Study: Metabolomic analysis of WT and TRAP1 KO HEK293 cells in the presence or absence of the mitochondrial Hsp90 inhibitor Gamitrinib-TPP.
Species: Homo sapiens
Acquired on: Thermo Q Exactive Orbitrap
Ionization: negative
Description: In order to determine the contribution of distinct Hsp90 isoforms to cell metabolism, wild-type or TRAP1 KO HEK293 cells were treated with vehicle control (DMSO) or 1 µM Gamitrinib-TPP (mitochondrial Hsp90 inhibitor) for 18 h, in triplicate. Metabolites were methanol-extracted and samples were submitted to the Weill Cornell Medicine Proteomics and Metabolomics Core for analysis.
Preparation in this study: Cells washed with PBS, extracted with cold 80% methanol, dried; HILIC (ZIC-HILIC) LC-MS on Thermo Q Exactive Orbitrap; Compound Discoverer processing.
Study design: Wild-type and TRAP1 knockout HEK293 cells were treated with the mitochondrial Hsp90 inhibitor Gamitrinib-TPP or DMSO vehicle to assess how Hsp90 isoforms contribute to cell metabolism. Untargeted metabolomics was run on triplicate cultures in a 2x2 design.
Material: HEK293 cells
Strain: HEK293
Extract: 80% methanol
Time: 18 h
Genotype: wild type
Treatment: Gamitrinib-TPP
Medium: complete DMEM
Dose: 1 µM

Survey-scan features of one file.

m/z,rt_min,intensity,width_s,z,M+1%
214.057,8.56,2.9e4,10,-,-
116.079,8.56,2.7e4,11,-,-
211.082,8.58,1.6e5,16,-,-
265.081,8.58,1.3e5,9,-,-
116.075,8.58,1.3e5,16,-,-
256.068,8.58,8.9e4,17,-,-
278.062,8.58,6.5e4,12,-,-
189.035,8.58,4.2e4,12,-,-
354.048,8.58,3.2e4,11,-,-
133.052,8.58,2.6e4,24,-,-
374.045,8.60,1.4e5,25,-,-
456.048,8.60,4.8e4,25,-,-
114.052,8.60,4.5e4,9,-,-
216.013,8.60,4.2e4,124,-,-
272.045,8.60,3.9e4,20,-,-
217.083,8.62,2.5e5,15,1,10
368.027,8.62,5.9e4,25,-,-
308.015,8.62,5.8e4,19,-,-
130.059,8.62,4.3e4,68,-,-
136.007,8.62,3.1e4,109,-,-
141.030,8.64,1.8e5,93,-,-
286.025,8.64,1.3e5,19,-,-
280.069,8.64,7.5e4,10,-,-
383.045,8.64,6.6e4,17,-,-
293.045,8.64,4.6e4,21,-,-
528.061,8.64,3.7e4,12,-,-
465.048,8.64,3.2e4,14,-,-
347.084,8.64,3.0e4,10,-,-
183.103,8.64,2.8e4,103,-,-
128.029,8.66,2.3e5,10,-,-
327.997,8.66,6.0e4,11,-,-
459.040,8.66,4.6e4,16,-,-
116.080,8.66,3.5e4,16,-,-
325.089,8.66,3.4e4,12,-,-
339.123,8.66,3.0e4,10,-,-
444.070,8.66,2.9e4,14,-,-
503.075,8.66,2.8e4,10,-,-
340.070,8.66,2.7e4,7,-,-
270.047,8.68,1.8e5,19,-,-
337.019,8.68,6.0e4,12,-,-
